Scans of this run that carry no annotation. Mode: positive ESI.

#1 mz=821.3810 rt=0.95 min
mz = np.array([407.183,437.192,821.384,453.169,479.239,423.154])
ab = np.array([10000,9526,5649,945,616,201])

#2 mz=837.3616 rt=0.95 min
mz = np.array([453.167,423.156,837.369,495.212,437.190,422.202,421.194,438.202,439.200,423.210,416.220,421.214,775.418])
ab = np.array([10000,7886,5654,1317,1252,999,913,808,657,634,501,334,231])

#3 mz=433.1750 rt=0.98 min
mz = np.array([416.215,119.086,120.089,135.081,282.141,136.084,433.169,281.138,133.065,107.087,415.212,134.069])
ab = np.array([10000,3352,1830,1348,974,759,648,592,314,254,244,217])

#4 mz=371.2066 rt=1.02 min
mz = np.array([59.063,268.266,315.135,185.135,157.099,221.152,159.116,354.193,133.066,353.197,119.086,183.121,88.113,259.076])
ab = np.array([10000,2926,1405,1290,982,805,770,724,580,506,498,469,464,434])

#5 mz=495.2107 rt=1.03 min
mz = np.array([495.212,184.074,477.317,185.077,437.189,104.107,435.155,105.112,124.996,435.176,394.138,127.089,478.231,460.357])
ab = np.array([10000,1777,767,553,427,315,210,115,97,85,81,69,67,66])

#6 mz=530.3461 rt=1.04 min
mz = np.array([530.347,88.113,513.385,74.098,495.397,281.245,459.375,119.087,477.387,327.202,474.165,274.270,513.426,116.081])
ab = np.array([10000,1284,717,672,471,259,226,192,184,178,153,140,127,121])

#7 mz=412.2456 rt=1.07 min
mz = np.array([412.249,100.114,377.304,359.293,88.115,245.117,395.319,133.062,341.279,371.160,83.091,325.292,371.211,199.109])
ab = np.array([10000,7500,1771,1764,1437,1276,1000,843,779,674,652,591,505,463])

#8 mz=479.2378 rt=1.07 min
mz = np.array([479.236,419.183,461.359,425.341,88.111,462.204,399.299,443.349,438.208,419.218,89.117,309.147,421.226,438.179])
ab = np.array([10000,4607,302,275,244,239,207,187,155,147,136,130,121,93])

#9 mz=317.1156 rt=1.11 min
mz = np.array([317.116,282.251,300.259,264.239,256.963,281.249,190.176,246.232,196.915,81.070,88.110,156.146,246.213,123.119])
ab = np.array([10000,9346,6436,3684,2642,1193,872,732,665,644,519,461,414,322])

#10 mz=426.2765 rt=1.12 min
mz = np.array([426.280,88.113,187.111,133.065,409.299,159.121,160.120,409.204,134.069,391.282,292.156,159.110,102.126,275.147])
ab = np.array([10000,4653,690,512,493,410,385,362,339,322,278,267,228,216])

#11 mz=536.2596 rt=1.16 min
mz = np.array([519.233,393.084,536.255,449.143,501.394,337.027,105.072,519.409,279.130,405.303,465.373,399.180,133.067,413.152])
ab = np.array([10000,4785,4231,3943,1989,1190,1021,1010,974,948,807,781,537,511])

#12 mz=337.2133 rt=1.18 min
mz = np.array([337.212,59.063,133.065,159.116,187.115,319.214,216.946,236.146,319.249,131.083,119.085,254.144,245.102,84.086])
ab = np.array([10000,4365,1685,906,754,739,676,595,492,473,451,439,432,421])

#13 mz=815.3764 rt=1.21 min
mz = np.array([419.182,815.376,755.317,755.230,753.229,415.208,542.328,383.203])
ab = np.array([10000,4719,424,412,363,270,247,207])

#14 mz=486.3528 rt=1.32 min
mz = np.array([469.389,415.362,486.356,433.363,405.371,451.371,88.113,409.373,100.112,433.329,423.348,405.303,375.296,349.308])
ab = np.array([10000,6831,6592,4592,3430,3042,2803,1110,1067,914,903,884,851,821])

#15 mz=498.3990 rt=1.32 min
mz = np.array([498.398,327.201,481.377,184.074,133.086,185.077,186.077,177.111,89.061,480.335,438.200,283.179,102.130,372.970])
ab = np.array([10000,3567,2074,1730,1024,870,716,659,437,348,248,207,182,155])

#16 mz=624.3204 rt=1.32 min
mz = np.array([624.322,542.323,483.249,503.184,461.208,564.237,564.296,566.324,564.318,589.448,104.106,562.216,607.453,607.298])
ab = np.array([10000,9160,3328,2443,2341,1151,838,664,554,547,527,484,370,317])

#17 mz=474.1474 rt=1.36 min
mz = np.array([433.119,474.146,417.089,59.063,457.255,415.215,439.255,226.955,119.086,439.378,247.136,457.271,393.355,175.112])
ab = np.array([10000,5266,3768,1515,811,724,551,514,454,450,385,382,372,367])

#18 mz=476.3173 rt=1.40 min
mz = np.array([476.322,431.175,74.098,435.118,419.085,393.229,88.113,375.111,251.046,271.196,459.289,441.315,458.334,361.232])
ab = np.array([10000,5610,3452,1163,554,444,396,316,291,201,196,193,174,155])

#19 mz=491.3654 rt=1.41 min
mz = np.array([88.113,431.175,89.116,375.111,223.050,319.049,279.112])
ab = np.array([10000,3064,2631,909,362,320,306])

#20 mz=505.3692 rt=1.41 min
mz = np.array([102.129,103.132,103.089,59.065,364.300,101.116,445.156])
ab = np.array([10000,3088,683,571,458,413,238])

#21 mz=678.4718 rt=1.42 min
mz = np.array([678.476,618.178,661.439,425.213,661.469,133.086,617.203,247.208,618.272,276.170,291.238,335.249,428.223,518.323])
ab = np.array([10000,1614,1169,508,387,299,226,211,156,151,151,146,141,117])

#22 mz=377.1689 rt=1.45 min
mz = np.array([317.180,377.173,256.965,159.118])
ab = np.array([10000,8887,1785,587])

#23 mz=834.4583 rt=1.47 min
mz = np.array([415.210,432.238,403.232,119.086,518.322,281.139,329.160,420.265])
ab = np.array([10000,4690,1169,875,497,468,340,240])

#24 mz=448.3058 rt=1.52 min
mz = np.array([403.233,329.159,431.200,185.082,361.224,129.019,259.154,273.096,157.012,217.033,348.722,213.077,269.141,139.001])
ab = np.array([10000,5744,3596,2289,2104,1687,1653,1511,1320,1240,1152,867,786,682])

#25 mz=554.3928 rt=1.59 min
mz = np.array([496.339,554.393,184.073,478.329,104.108])
ab = np.array([10000,1406,1240,783,274])

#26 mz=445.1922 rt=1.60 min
mz = np.array([445.192,389.124,223.051,333.068,279.113,271.208,257.032,297.128,315.187,241.062,335.185,414.238,159.080,205.049])
ab = np.array([10000,2362,1196,764,673,450,383,294,287,275,263,219,215,206])

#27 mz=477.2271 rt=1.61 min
mz = np.array([435.169,229.003,183.041,379.107,165.030,117.011,147.022,417.159,432.221,159.019])
ab = np.array([10000,5439,1860,1395,1073,404,349,317,227,204])

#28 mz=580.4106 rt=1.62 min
mz = np.array([522.356,184.073,580.407,504.344,539.137])
ab = np.array([10000,1786,1399,502,201])

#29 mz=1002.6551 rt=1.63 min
mz = np.array([1002.653,518.321,991.677,496.342,544.325,519.336,534.290,510.350,459.244,104.108,991.614,522.342,674.250,992.654])
ab = np.array([10000,2156,1356,833,187,183,181,168,159,150,126,115,94,76])

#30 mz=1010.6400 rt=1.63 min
mz = np.array([1010.651,518.323,811.493,544.340,519.318,496.341,534.288,133.087,485.263,534.307,104.110,459.241,762.986,847.352])
ab = np.array([10000,5290,2867,1993,491,484,388,334,319,317,284,278,205,200])

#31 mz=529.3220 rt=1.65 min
mz = np.array([529.326,470.291,473.126,59.064,340.292,512.305,511.276,104.110,499.791,479.335,470.241,388.275,161.027,119.085])
ab = np.array([10000,4233,1241,944,827,532,483,473,382,374,371,337,271,233])

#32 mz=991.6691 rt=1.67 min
mz = np.array([991.667,544.335,545.342,496.340,518.320,485.268,519.340,931.471,486.265,988.480,931.557,493.352,104.111,184.085])
ab = np.array([10000,2311,2311,1262,408,262,138,134,131,118,114,111,87,68])

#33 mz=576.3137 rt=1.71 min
mz = np.array([576.320,477.215,435.170,520.338,559.295,229.001,379.105,184.074,119.084,183.041,502.330,100.113,541.282,425.218])
ab = np.array([10000,5977,5371,2373,2218,1564,638,594,573,544,375,374,364,341])

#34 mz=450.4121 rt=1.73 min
mz = np.array([450.414,88.113,433.155,414.335,433.219,59.063,377.092,433.255])
ab = np.array([10000,8008,1406,300,204,177,172,163])

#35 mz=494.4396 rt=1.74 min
mz = np.array([494.442,88.113,477.212,435.282,459.372,435.172,163.015,229.001,477.357,164.018,124.999,86.099,434.148,165.029])
ab = np.array([10000,4627,804,618,416,413,270,261,251,215,207,194,184,159])

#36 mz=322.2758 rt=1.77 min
mz = np.array([322.275,239.150,287.168,305.251,197.103,262.983,221.094,281.182,104.990,71.088,84.086,150.065,138.055,221.131])
ab = np.array([10000,3755,3193,3079,1635,1384,807,586,557,523,498,380,365,346])

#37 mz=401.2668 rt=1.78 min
mz = np.array([401.268,281.177,341.189,319.192,341.096,88.114,341.206,282.285,299.188,281.189,89.117,214.088,359.153,282.188])
ab = np.array([10000,1480,984,960,718,591,569,517,505,474,382,190,184,163])

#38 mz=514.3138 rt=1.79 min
mz = np.array([458.155,514.315,457.153,250.985,100.112,415.215,458.123,119.084,479.399,461.400])
ab = np.array([10000,4558,2251,772,664,521,343,316,255,239])

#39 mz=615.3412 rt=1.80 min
mz = np.array([416.258,415.253,133.085,598.463,177.112,615.348,89.060,134.088,178.116,221.137,613.528,372.230,222.140,265.166])
ab = np.array([10000,7356,2959,1831,1451,1247,1167,711,606,541,380,345,328,313])

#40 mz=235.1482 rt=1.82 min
mz = np.array([220.124,205.100,219.117,179.107,190.075,204.097,189.071,218.103,203.083,175.135,57.073,105.072,151.059,179.088])
ab = np.array([10000,3275,1298,1214,973,616,445,443,342,318,292,277,277,261])

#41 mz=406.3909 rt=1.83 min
mz = np.array([88.114,406.388,365.187,319.197,389.281])
ab = np.array([10000,7207,844,526,436])

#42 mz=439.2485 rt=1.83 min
mz = np.array([319.195,439.248,379.216,263.128,135.081,207.100,133.065,305.174,320.197,159.116,119.085,107.086,327.289,161.130])
ab = np.array([10000,8213,1888,867,667,624,389,381,324,315,295,290,270,257])

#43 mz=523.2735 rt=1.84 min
mz = np.array([184.074,523.270,505.346,185.076,104.107,59.063,105.112,359.187,340.292,125.000,521.698,446.275,505.423])
ab = np.array([10000,9386,5552,2801,2271,2001,600,590,529,462,422,344,329])

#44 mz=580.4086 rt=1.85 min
mz = np.array([522.354,580.405,184.074,504.346,104.107,88.114])
ab = np.array([10000,2194,1776,624,264,253])

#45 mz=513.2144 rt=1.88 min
mz = np.array([457.151,513.215,184.072,495.353])
ab = np.array([10000,4102,299,260])

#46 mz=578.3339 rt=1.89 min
mz = np.array([578.335,88.113,435.171,561.269,518.257,491.230,229.011,393.081,533.271,457.208,449.140,576.499,449.164,119.086])
ab = np.array([10000,2517,544,229,190,143,139,121,112,109,102,102,96,62])

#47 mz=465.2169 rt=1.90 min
mz = np.array([235.148,331.144,220.126,465.220,259.013,237.166,213.052,448.354,313.136,281.108,197.071,299.117,409.122,223.154])
ab = np.array([10000,6162,3953,3225,2798,2729,1637,1500,1450,1128,1096,1058,917,872])

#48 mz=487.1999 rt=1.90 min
mz = np.array([487.197,219.054,353.130,88.114,428.284,416.362])
ab = np.array([10000,1449,1097,152,121,95])

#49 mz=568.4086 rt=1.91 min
mz = np.array([510.355,568.408,184.074,492.345,104.108])
ab = np.array([10000,1576,1122,704,226])

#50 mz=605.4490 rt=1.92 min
mz = np.array([325.212,605.454,102.129,59.063,88.114,103.134,219.172])
ab = np.array([10000,2225,939,638,395,253,211])

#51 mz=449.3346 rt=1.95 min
mz = np.array([449.341,431.348,59.064,403.348,389.207,413.346,389.343,385.342,337.027,88.117,161.096,414.299,95.086,147.117])
ab = np.array([10000,3604,2820,1709,1221,1022,916,607,568,363,196,157,151,94])

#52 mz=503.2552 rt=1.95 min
mz = np.array([503.257,447.194,313.122,83.050,171.116,227.043,257.054,283.106,391.125,283.121,435.176,369.171,175.015,486.287])
ab = np.array([10000,4566,3369,571,530,420,374,367,346,340,317,307,276,235])

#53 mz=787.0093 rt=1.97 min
mz = np.array([532.336,787.006,473.266,533.343,511.353])
ab = np.array([10000,2480,2269,632,253])

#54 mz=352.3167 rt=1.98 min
mz = np.array([335.293,317.284,123.116,209.153,81.071,109.100,145.105,310.169,310.182,289.301,147.115,251.097,67.056,149.026])
ab = np.array([10000,1991,1683,1155,1150,1000,962,843,843,815,774,759,756,682])

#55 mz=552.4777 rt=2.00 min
mz = np.array([511.199,455.134,552.483,535.282,88.113,496.342,535.403,478.339,119.086,184.072])
ab = np.array([10000,9053,3330,1246,941,887,434,313,289,239])

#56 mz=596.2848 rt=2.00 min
mz = np.array([596.288,88.113,579.166,560.485,499.092,578.476,561.507,537.282,104.107,507.237,543.439,536.264,427.304])
ab = np.array([10000,3364,326,321,212,179,128,126,124,122,95,94,84])

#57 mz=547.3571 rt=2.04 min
mz = np.array([547.361,59.063,443.324,531.274,119.086,323.279,487.312,413.193,377.101,488.270])
ab = np.array([10000,3119,321,300,284,183,168,164,132,131])

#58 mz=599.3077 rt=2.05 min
mz = np.array([599.310,531.273,219.173,470.227,119.086,69.047,397.205,526.277,263.127,163.110,133.066,235.148,582.366,411.186])
ab = np.array([10000,6509,3005,1417,1243,810,751,557,554,464,395,367,343,283])

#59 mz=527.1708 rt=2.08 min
mz = np.array([510.185,527.172,327.201,328.205,454.127,510.409,133.085,471.109,89.060,224.056,177.112,223.050,453.125,398.068])
ab = np.array([10000,9161,3670,3468,2569,2185,1529,804,686,673,623,565,444,406])

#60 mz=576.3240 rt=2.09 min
mz = np.array([576.322,531.273,88.113,119.086,397.200,263.127,133.065,411.179,307.118,235.148,574.488,433.153])
ab = np.array([10000,5127,4473,2039,827,821,455,365,280,139,138,103])

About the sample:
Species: Homo sapiens
Study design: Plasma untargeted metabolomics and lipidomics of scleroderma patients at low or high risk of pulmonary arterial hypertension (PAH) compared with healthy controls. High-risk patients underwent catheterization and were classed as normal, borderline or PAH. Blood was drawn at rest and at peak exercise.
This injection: clinical group: scleroderma, high risk, normal pulmonary pressures; treatment: peak exercise; method: reversed-phase LC-MS, positive mode, QTOF; material: plasma
Dataset: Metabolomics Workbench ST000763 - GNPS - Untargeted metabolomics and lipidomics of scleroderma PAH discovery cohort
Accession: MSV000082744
